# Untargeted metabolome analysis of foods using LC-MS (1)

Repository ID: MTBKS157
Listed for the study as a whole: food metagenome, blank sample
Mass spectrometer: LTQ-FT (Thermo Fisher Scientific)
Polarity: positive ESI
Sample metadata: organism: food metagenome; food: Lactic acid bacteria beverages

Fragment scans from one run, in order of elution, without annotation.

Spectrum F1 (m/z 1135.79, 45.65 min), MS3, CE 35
1118.625 35
1117.483 67
1036.661 60
1035.631 17
1018.487 78
1017.667 18
1001.734 21
990.970 44
905.788 51
900.854 69
899.788 100
854.746 19
813.695 17
766.787 17
725.600 27
695.556 33
632.515 29
513.561 20

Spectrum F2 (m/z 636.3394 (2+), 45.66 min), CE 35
1106.647 5
992.532 5
991.631 4
781.559 100
732.381 5
731.443 5
653.464 7
619.428 9
491.232 62

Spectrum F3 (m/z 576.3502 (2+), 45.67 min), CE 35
923.630 5
922.619 15
921.569 4
712.506 9
711.491 6
568.030 9
518.462 100
504.497 13
461.806 11

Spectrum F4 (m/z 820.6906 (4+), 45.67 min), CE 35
1013.251 5
980.856 100
931.832 12
341.299 6

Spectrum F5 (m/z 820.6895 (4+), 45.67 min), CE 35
1997.602 5
1992.065 7
1958.598 24
1901.724 8
1013.017 6
980.726 100
931.708 12
341.302 8

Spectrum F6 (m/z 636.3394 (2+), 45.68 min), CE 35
1106.650 6
782.589 23
781.509 100
653.409 10
619.345 9
492.360 7
491.299 71

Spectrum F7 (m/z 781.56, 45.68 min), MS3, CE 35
764.617 67
763.474 16
753.532 58
684.592 7
682.438 100
670.558 5
654.426 6
651.314 14
623.337 5
583.456 47
565.427 6
554.462 7
486.402 5
455.264 21
427.360 8
425.060 4
342.220 5

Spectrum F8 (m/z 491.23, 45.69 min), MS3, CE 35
473.296 11
455.335 10
427.310 32
326.174 100
265.170 81
227.127 43
201.042 4
199.073 7
166.060 9

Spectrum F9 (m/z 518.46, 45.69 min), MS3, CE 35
504.467 100
468.797 7
461.869 56
447.961 7
419.609 4

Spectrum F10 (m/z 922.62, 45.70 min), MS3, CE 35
905.669 4
894.634 100

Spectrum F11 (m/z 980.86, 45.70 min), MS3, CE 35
968.803 14
966.047 13
965.436 20
943.276 96
938.717 11
937.756 20
937.099 19
933.653 15
931.693 74
910.780 100
904.668 11
901.170 10
893.997 10
887.979 27
873.975 20
873.112 20
848.761 14
847.865 25

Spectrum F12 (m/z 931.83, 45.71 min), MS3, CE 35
894.861 10
893.858 21
889.343 12
888.269 23
882.225 8
881.567 22
863.907 12
862.496 12
861.674 100
858.106 7
850.439 19
848.955 5
787.090 16
743.189 9
738.107 7
731.454 7
678.579 13
526.346 10

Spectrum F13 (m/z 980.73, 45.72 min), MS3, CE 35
968.898 19
965.302 29
943.057 40
933.355 10
931.594 60
927.842 9
923.326 15
910.685 100
901.238 20
900.503 9
897.432 9
893.929 19
888.002 13
881.649 13
873.947 12
872.816 17
867.944 23
847.750 11

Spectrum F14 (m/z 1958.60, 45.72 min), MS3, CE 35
1956.476 100
1952.425 5
1949.470 10
1944.798 6
1940.698 5
1936.010 5
1930.938 5
1925.464 9
1922.496 22
1880.175 7
1874.415 4

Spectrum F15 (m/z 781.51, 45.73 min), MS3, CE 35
764.573 67
763.514 22
753.514 73
737.557 4
736.483 11
684.471 5
682.403 100
668.658 6
665.530 5
654.392 7
651.352 15
623.244 9
583.450 47
554.366 6
455.385 27
427.361 5
425.247 6
342.317 10

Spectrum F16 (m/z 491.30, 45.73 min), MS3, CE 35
473.386 11
455.214 17
427.339 30
376.278 5
326.131 91
265.161 100
227.075 35
201.041 6
199.204 6
166.037 11

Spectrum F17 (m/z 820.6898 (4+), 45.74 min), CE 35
1999.386 4
1957.674 6
1013.190 7
980.841 100
931.789 13
341.219 6

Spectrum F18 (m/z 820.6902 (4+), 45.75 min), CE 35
1994.536 13
1986.353 6
1912.393 5
980.732 100
971.466 4
931.676 15
341.220 6

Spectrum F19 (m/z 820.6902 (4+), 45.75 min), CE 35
1937.504 6
1013.308 6
980.976 100
980.367 6
931.893 16
341.236 7

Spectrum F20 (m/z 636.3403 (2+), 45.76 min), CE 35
1106.613 6
992.477 10
991.547 8
781.445 100
732.372 6
731.396 9
653.490 8
619.309 9
539.280 6
491.284 55

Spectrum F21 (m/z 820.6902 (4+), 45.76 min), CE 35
1997.569 31
1990.416 18
1989.662 100
1987.607 44
1974.251 32
1973.593 19
1963.420 37
1956.564 49
1955.524 100
1953.841 82
1952.514 27
1951.672 27
1949.850 25
1930.657 60
1928.593 40
1925.390 74
1903.408 24
980.585 49

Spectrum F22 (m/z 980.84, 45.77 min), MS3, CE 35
965.762 54
952.768 12
948.488 31
943.117 33
941.776 18
937.669 8
933.688 13
931.572 71
910.882 100
904.309 9
901.597 18
872.907 23
859.479 9
847.931 16
753.349 8
742.967 15
686.026 9
580.868 8

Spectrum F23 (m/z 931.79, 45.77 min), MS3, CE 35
922.159 42
920.302 32
917.859 34
894.186 28
889.271 37
888.066 80
881.922 100
861.843 76
856.420 17
844.770 19
824.658 14
786.911 21
736.723 15
662.891 15
639.455 17
445.350 19
364.220 19
363.351 16

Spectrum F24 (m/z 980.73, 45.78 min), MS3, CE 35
965.702 49
952.523 13
948.412 15
943.042 88
937.409 16
933.750 20
931.663 78
910.760 100
904.970 15
901.425 11
894.373 12
887.849 21
873.869 21
872.983 12
867.220 13
848.157 11
847.505 24
742.635 19

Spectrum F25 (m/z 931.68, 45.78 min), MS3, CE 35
893.982 19
889.932 8
888.791 18
888.084 64
884.581 6
882.160 16
864.446 26
861.655 100
841.998 19
829.545 17
824.575 36
823.762 36
818.886 64
771.964 25
748.384 16
665.905 31
594.308 16
461.562 30

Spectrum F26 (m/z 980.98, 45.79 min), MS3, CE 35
966.502 20
965.606 29
943.328 32
937.952 8
937.282 13
934.055 13
933.124 9
931.767 96
916.949 10
910.957 100
909.954 8
904.486 14
900.995 19
888.199 25
878.398 8
873.494 28
847.849 21
804.978 8

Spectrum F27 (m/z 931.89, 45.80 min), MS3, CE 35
920.068 16
916.314 24
894.331 24
889.881 15
888.529 100
881.843 59
878.944 49
862.434 35
861.723 73
856.015 24
850.605 30
824.797 51
819.122 17
760.467 16
732.042 17
722.454 18
364.598 33
296.182 24

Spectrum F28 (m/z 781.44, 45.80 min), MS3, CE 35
764.501 81
763.423 15
753.602 55
736.701 9
684.368 6
682.602 100
681.986 10
668.245 6
666.680 7
665.527 7
654.506 6
651.390 11
583.444 41
554.506 8
455.280 24
453.115 5
427.372 7
342.130 17

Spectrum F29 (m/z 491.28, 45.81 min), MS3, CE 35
473.308 16
455.281 23
427.301 47
376.241 12
326.266 100
265.134 87
239.051 4
226.970 42
166.029 15

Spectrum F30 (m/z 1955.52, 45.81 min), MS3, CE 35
1951.588 11
1948.088 100
1943.417 27
1942.159 27
1936.186 21
1934.649 29
1931.515 21
1917.611 18
1912.607 10
1909.430 19
1905.444 13
1898.843 14
1895.202 22
1878.606 26
1868.996 90
1860.053 47
1857.775 11
1775.342 83

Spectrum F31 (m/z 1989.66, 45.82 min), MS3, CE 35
1987.976 33
1986.433 44
1984.384 38
1980.047 30
1978.338 37
1973.732 28
1966.125 22
1955.191 43
1950.618 84
1946.841 72
1942.658 90
1939.138 100
1935.895 39
1932.758 34
1928.568 41
1913.247 45
1887.121 24
1861.255 29

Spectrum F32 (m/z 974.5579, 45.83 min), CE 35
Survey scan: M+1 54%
956.491 22
843.420 57
748.394 12
744.444 4
647.366 100
630.371 15
629.407 13
619.425 11
602.213 6
585.421 6
534.211 9
501.316 5
467.250 5
457.326 7
421.238 6

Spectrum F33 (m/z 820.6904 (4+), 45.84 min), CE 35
1013.153 5
980.863 100
931.814 11
341.321 6

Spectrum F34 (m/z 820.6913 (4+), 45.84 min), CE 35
1013.163 7
980.667 100
931.655 14
341.285 6

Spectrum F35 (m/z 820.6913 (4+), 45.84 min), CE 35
1951.526 4
1013.315 5
980.932 100
931.931 11
341.249 5

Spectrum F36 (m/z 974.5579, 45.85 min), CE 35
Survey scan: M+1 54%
957.542 15
956.545 15
844.548 31
843.427 61
749.349 6
748.364 14
648.340 38
647.328 100
630.343 16
629.295 11
619.348 13
602.336 7
585.274 9
567.381 5
534.293 10
516.214 6
467.139 5
421.251 9

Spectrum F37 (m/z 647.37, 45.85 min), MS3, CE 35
630.364 100
629.343 85
619.483 75
602.312 27
534.171 19
519.334 13
518.562 15
516.159 29
501.176 41
467.220 27
466.545 23
421.207 46
405.207 15
404.166 12
371.359 28
354.169 12
353.087 19
338.014 13

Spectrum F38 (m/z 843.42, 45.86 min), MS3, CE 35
826.515 35
825.553 83
815.493 76
808.389 19
715.489 34
714.265 21
697.444 19
663.559 25
662.953 36
647.424 24
586.366 35
552.452 22
550.035 42
534.285 100
489.233 15
437.174 18
423.441 21
421.271 61

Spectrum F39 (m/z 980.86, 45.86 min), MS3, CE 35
965.977 10
959.687 9
948.440 18
943.206 45
938.356 11
937.019 9
933.792 19
931.695 100
911.098 74
910.438 23
905.615 10
901.604 20
882.020 12
873.885 14
867.732 16
847.800 15
760.980 9
742.804 8

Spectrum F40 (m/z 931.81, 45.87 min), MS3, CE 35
916.929 32
899.578 17
895.151 17
889.441 20
888.118 89
882.418 29
861.857 100
848.043 8
824.424 49
819.284 27
810.569 8
789.015 27
776.015 8
773.731 16
743.018 10
639.552 13
474.247 27
284.287 15

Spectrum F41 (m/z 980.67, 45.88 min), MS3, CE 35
966.206 12
965.404 11
943.819 15
943.050 79
933.486 12
931.662 60
928.702 14
910.730 100
904.856 24
895.943 19
894.225 14
887.928 31
874.033 22
873.352 12
868.039 25
847.611 25
799.956 13
663.961 12

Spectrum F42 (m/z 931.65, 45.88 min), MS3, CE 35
894.168 31
891.184 8
890.066 48
884.804 19
872.574 18
863.324 31
861.534 100
856.157 28
850.773 43
840.206 23
819.475 13
723.093 7
670.815 10
639.034 6
578.351 17
482.101 9
364.289 20
324.507 5

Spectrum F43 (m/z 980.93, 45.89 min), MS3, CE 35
969.026 12
966.573 9
965.737 39
943.209 67
941.992 9
933.929 13
931.663 38
922.700 9
910.958 100
888.009 23
884.048 9
874.163 10
873.239 21
868.004 12
846.734 9
783.447 9
761.028 9
742.720 12

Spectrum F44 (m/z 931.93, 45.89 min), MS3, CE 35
901.654 18
894.777 45
893.936 90
889.402 23
888.204 100
882.001 24
861.847 79
856.029 19
852.570 32
851.511 35
833.887 25
825.153 19
819.334 28
776.263 34
774.456 22
754.117 20
621.812 29
503.902 19

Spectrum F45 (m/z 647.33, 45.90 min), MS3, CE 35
630.361 100
629.338 75
619.379 49
612.381 32
534.263 12
519.290 39
516.277 20
501.075 24
499.133 11
491.391 11
467.294 34
466.293 13
421.172 24
405.160 18
371.289 14
356.211 14
353.343 14
292.381 11

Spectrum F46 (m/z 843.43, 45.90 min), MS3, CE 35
826.431 72
825.294 73
815.411 43
799.538 14
798.325 14
780.869 18
730.496 12
697.463 17
680.543 16
663.218 100
645.456 13
586.347 36
550.150 29
534.228 90
506.171 26
423.351 21
421.044 18
317.351 13

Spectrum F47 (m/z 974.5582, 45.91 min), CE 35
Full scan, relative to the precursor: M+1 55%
956.555 25
843.431 69
748.391 11
744.367 5
647.319 100
630.362 14
629.358 14
619.402 17
602.424 8
585.384 8
567.394 5
534.290 9
516.187 5
467.129 8
457.351 7
421.225 8

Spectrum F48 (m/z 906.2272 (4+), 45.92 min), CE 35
1985.012 4
1983.973 10
1127.184 4
1094.876 100
1045.839 9

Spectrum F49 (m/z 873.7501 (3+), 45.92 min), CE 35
1997.370 45
1996.333 22
1994.366 100
1991.790 9
1990.733 23
1980.933 9
1977.301 26
1974.842 35
1973.810 53
1966.529 51
1957.415 17
1941.604 94
1938.610 20
1937.517 9
1933.352 19
1932.001 27
1892.607 11
1103.046 24

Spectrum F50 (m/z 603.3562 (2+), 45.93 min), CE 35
976.629 6
975.593 26
765.482 13
594.409 5
544.974 100
530.981 14
488.986 5
488.334 21
441.289 5

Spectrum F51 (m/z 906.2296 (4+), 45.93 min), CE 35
1991.343 18
1990.296 14
1989.395 11
1987.712 16
1986.363 27
1981.861 11
1975.466 9
1972.755 10
1966.946 20
1956.754 13
1945.293 22
1940.341 39
1934.531 8
1933.266 9
1907.919 10
1894.467 8
1094.687 100
1045.656 8

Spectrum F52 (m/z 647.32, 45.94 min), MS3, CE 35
630.380 100
629.432 58
619.498 23
612.320 14
602.200 25
534.230 22
519.179 19
516.238 14
501.093 15
472.680 10
467.302 22
466.443 12
421.298 21
405.195 24
371.292 14
356.055 10
353.200 13
292.206 21

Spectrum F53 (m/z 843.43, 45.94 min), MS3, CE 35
826.468 30
825.561 37
815.605 43
798.557 12
797.591 12
730.556 16
715.460 30
697.276 29
663.274 34
647.368 24
602.810 10
586.417 35
552.529 12
549.711 18
534.136 100
439.336 12
421.237 51
310.047 12

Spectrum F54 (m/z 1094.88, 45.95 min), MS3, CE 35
1083.290 5
1057.132 17
1047.780 5
1045.711 100
1036.669 8
1031.325 6
1024.788 33
1018.945 35
1008.871 6
1002.095 11
996.071 19
990.173 9
987.561 5
981.080 10
972.871 6
963.129 7
952.870 11
673.280 4

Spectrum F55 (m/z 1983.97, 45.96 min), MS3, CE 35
1981.896 48
1979.575 41
1976.496 24
1972.982 16
1967.822 35
1962.887 41
1959.518 16
1956.439 36
1954.958 17
1952.948 35
1946.195 15
1938.127 100
1930.580 18
1926.511 80
1922.352 30
1905.982 26
1887.501 20
1873.607 16

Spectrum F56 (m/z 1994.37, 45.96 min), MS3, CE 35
1991.544 26
1990.815 39
1984.698 12
1979.479 100
1976.229 24
1974.580 16
1972.275 10
1971.018 16
1950.978 44
1943.293 18
1936.843 11
1931.348 17
1929.423 10
1925.549 10
1924.234 63
1900.036 47
1894.335 14
1837.485 10

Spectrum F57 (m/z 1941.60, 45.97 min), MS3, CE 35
1937.364 11
1934.162 8
1933.445 13
1930.302 100
1929.090 42
1917.380 17
1916.233 9
1903.589 8
1899.242 40
1890.161 11
1888.897 25
1885.998 10
1885.223 39
1874.601 8
1864.160 16
1862.557 10
1792.941 26
1744.748 28

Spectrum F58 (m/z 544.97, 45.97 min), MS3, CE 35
536.352 6
530.938 96
512.332 6
495.346 5
488.453 100
474.375 6
459.766 7
439.991 5
431.902 6

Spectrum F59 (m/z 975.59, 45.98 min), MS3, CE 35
957.473 4
947.688 100
765.634 10
731.644 7
722.514 10
708.660 7
464.491 5

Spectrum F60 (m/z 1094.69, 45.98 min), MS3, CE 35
1056.980 20
1047.541 10
1045.739 100
1036.378 10
1024.861 62
1019.454 37
1011.507 8
1009.583 16
1001.830 34
995.927 32
989.960 12
971.849 10
969.704 12
861.266 13
789.444 8
706.461 17
673.394 10
593.305 12

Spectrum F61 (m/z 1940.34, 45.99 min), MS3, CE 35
1935.981 11
1931.380 26
1930.493 100
1929.609 28
1928.652 20
1925.136 17
1924.126 30
1921.559 18
1919.294 28
1917.932 27
1914.835 15
1911.140 16
1906.238 31
1903.071 14
1892.391 12
1809.712 13
1731.029 20
1716.810 18

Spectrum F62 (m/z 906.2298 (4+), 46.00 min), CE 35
1094.882 100
1045.812 8

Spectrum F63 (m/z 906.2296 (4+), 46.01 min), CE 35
1999.813 19
1994.403 8
1974.048 28
1959.586 4
1948.188 8
1925.029 5
1127.146 7
1094.763 100
1045.736 8
1001.951 4

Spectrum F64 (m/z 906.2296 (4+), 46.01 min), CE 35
1991.907 5
1981.362 6
1891.065 4
1094.959 100
1045.937 10

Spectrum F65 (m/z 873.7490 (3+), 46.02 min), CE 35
1998.764 24
1996.228 16
1993.896 39
1991.790 17
1989.316 19
1981.026 45
1979.690 26
1978.694 24
1976.259 38
1974.598 19
1973.006 100
1968.913 27
1967.118 17
1964.415 51
1962.062 17
1956.901 51
1872.861 27
1103.157 35

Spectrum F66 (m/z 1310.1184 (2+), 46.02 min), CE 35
1990.012 23
1978.955 29
1978.313 45
1962.260 38
1960.103 50
1955.052 20
1940.585 23
1902.866 46
1901.952 100
1889.792 23
1690.684 24
1527.672 39
1480.682 29
1208.346 27
1207.590 38
1139.484 23
1103.369 19
1092.571 35

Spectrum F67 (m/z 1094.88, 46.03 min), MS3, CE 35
1083.226 5
1079.573 17
1057.194 16
1051.385 5
1045.730 100
1024.881 24
1018.974 21
1015.215 8
1011.403 4
1002.036 15
995.963 9
987.090 9
963.142 6
706.604 12
673.394 5

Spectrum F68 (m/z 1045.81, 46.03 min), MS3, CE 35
1020.004 18
1002.360 100
996.044 96
992.981 12
987.466 26
975.911 41
970.057 93
969.292 28
955.135 28
941.247 18
887.502 13
886.758 22
872.707 7
706.589 14
619.761 14
593.362 14
528.810 15
450.479 14

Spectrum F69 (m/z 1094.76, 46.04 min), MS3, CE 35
1079.905 26
1074.416 9
1061.536 8
1056.833 13
1055.669 8
1045.730 100
1036.528 15
1024.636 31
1009.227 11
1002.046 20
996.093 14
987.322 13
982.125 8
943.571 7
847.428 12
809.468 7
736.458 8
706.455 13

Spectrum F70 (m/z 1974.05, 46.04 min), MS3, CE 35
1967.982 100
1960.462 28
1953.701 35
1945.944 13
1942.251 15
1941.084 39
1937.804 17
1934.863 39
1933.074 13
1930.578 29
1915.657 18
1911.420 11
1902.361 32
1894.004 32
1874.978 15
1846.173 48
1806.006 15
1800.078 52

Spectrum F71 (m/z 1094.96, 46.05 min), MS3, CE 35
1079.930 6
1073.737 4
1062.385 5
1057.455 8
1048.178 4
1045.825 100
1042.697 4
1039.669 9
1036.431 7
1025.174 18
1024.507 6
1019.069 10
1011.780 5
1009.391 6
1002.140 13
955.356 5
706.638 7
689.772 4

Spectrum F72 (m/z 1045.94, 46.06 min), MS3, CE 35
1034.251 26
1025.039 17
1019.034 15
1013.979 10
1008.621 13
1007.284 13
1002.158 100
996.219 66
987.094 19
981.560 14
978.767 15
975.729 25
963.413 33
947.597 11
941.220 16
706.531 9
606.062 12
506.183 10

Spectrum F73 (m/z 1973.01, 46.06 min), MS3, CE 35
1970.326 100
1968.391 49
1961.780 28
1959.662 6
1958.093 10
1956.496 76
1953.105 6
1952.140 5
1947.731 7
1942.584 12
1926.527 6
1908.225 6
1892.007 5
1874.202 5
1825.126 6
1824.034 6
1759.368 13
1695.690 9

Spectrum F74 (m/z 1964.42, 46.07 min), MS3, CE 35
1960.488 33
1958.617 17
1956.455 43
1955.464 29
1947.696 36
1939.472 33
1931.046 28
1928.985 81
1922.829 34
1915.867 28
1899.914 74
1892.047 19
1883.410 100
1863.246 50
1856.086 27
1842.898 21
1835.961 44
1783.990 27
